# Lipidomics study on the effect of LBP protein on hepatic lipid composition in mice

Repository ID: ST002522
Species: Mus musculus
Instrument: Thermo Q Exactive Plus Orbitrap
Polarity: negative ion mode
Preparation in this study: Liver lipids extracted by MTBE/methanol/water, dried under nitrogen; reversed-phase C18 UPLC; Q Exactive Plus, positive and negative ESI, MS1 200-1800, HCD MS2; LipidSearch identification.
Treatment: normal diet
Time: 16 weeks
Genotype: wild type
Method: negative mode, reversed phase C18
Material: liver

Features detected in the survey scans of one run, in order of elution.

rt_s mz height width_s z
289 438.871 4.2e4 61 -
290 524.845 1.9e5 258 -
290 498.846 7.8e4 240 -
290 298.909 4.0e4 28 -
292 644.847 9.8e4 266 -
292 604.807 3.9e4 70 -
292 628.804 3.8e4 50 -
292 515.893 3.7e4 34 -
293 215.064 4.9e4 74 -
297 414.887 6.6e4 123 -
297 243.945 4.2e4 219 -
299 215.024 3.9e4 19 -
304 302.897 3.9e4 47 3
305 370.276 2.3e5 15 1
305 438.263 6.0e4 12 -
305 330.919 5.3e4 50 -
308 323.976 3.9e4 58 -
316 804.502 1.1e5 9 1
316 923.501 1.1e5 17 1
316 411.878 4.0e4 116 -
316 512.875 3.9e4 9 -
317 325.904 4.1e4 62 -
319 762.530 2.9e5 9 1
319 493.332 6.5e4 8 -
320 341.303 1.2e5 8 -
320 370.884 5.1e4 51 -
320 582.806 3.9e4 11 -
323 494.358 8.7e4 9 -
323 447.906 4.1e4 125 -
323 262.136 4.1e4 39 -
324 515.284 4.0e4 40 -
325 839.481 4.6e4 8 -
325 324.922 4.1e4 19 -
327 469.018 7.1e4 64 -
331 214.992 3.9e4 11 -
332 553.455 1.6e5 8 1
332 635.362 1.5e5 8 1
332 543.426 7.0e4 8 -
332 570.445 6.8e4 8 -
332 375.875 6.0e4 66 -
332 460.327 4.5e4 12 -
332 604.806 4.3e4 103 -
332 676.796 4.2e4 21 -
333 606.380 8.4e4 8 1
333 588.687 4.5e4 44 -
333 214.952 4.3e4 22 -
339 215.024 5.0e4 58 -
340 492.895 5.7e4 217 -
340 582.805 4.5e4 12 -
340 672.855 3.8e4 43 -
341 264.933 4.1e4 160 -
344 815.483 4.1e4 5 -
347 379.919 6.3e4 36 -
348 401.923 4.6e4 17 -
348 281.210 3.9e4 59 -
348 256.861 3.9e4 16 -
350 780.821 4.2e4 9 -
351 672.793 4.2e4 7 -
352 214.952 5.0e4 63 -
352 312.873 4.3e4 47 -
354 624.421 9.3e4 8 -
354 588.428 6.3e4 7 -
354 653.459 5.3e4 8 -
354 515.893 4.0e4 62 -
354 272.897 3.8e4 16 -
355 933.485 3.3e5 7 1
355 1001.473 1.2e5 7 1
355 300.900 7.2e4 259 -
355 560.883 4.7e4 56 -
356 520.847 5.9e4 78 -
356 316.873 5.8e4 170 -
356 650.437 4.4e4 7 -
358 443.862 6.3e4 127 -
358 316.034 4.5e4 118 -
359 460.327 5.0e4 27 -
359 580.862 4.0e4 23 -
360 276.797 1.3e5 58 -
362 301.543 9.5e4 11 -
363 834.546 1.2e5 15 -
363 590.443 1.1e5 7 -
366 673.389 2.6e5 7 1
366 588.834 5.2e4 70 -
366 803.346 4.0e4 5 -
367 791.483 1.4e5 7 1
367 741.377 9.9e4 8 -
367 666.838 8.5e4 134 -
367 809.363 5.4e4 7 -
367 468.832 4.8e4 108 -
368 213.013 4.9e4 35 -
370 818.550 6.9e4 12 -
370 271.005 3.8e4 85 -
371 214.998 1.2e5 201 -
371 225.895 4.0e4 109 -
374 215.066 4.7e4 95 -
374 228.159 4.3e4 101 -
374 392.893 3.9e4 31 -
375 879.498 6.6e4 7 -
375 469.219 5.7e4 7 -
375 506.858 3.9e4 90 -
375 238.869 3.9e4 91 -
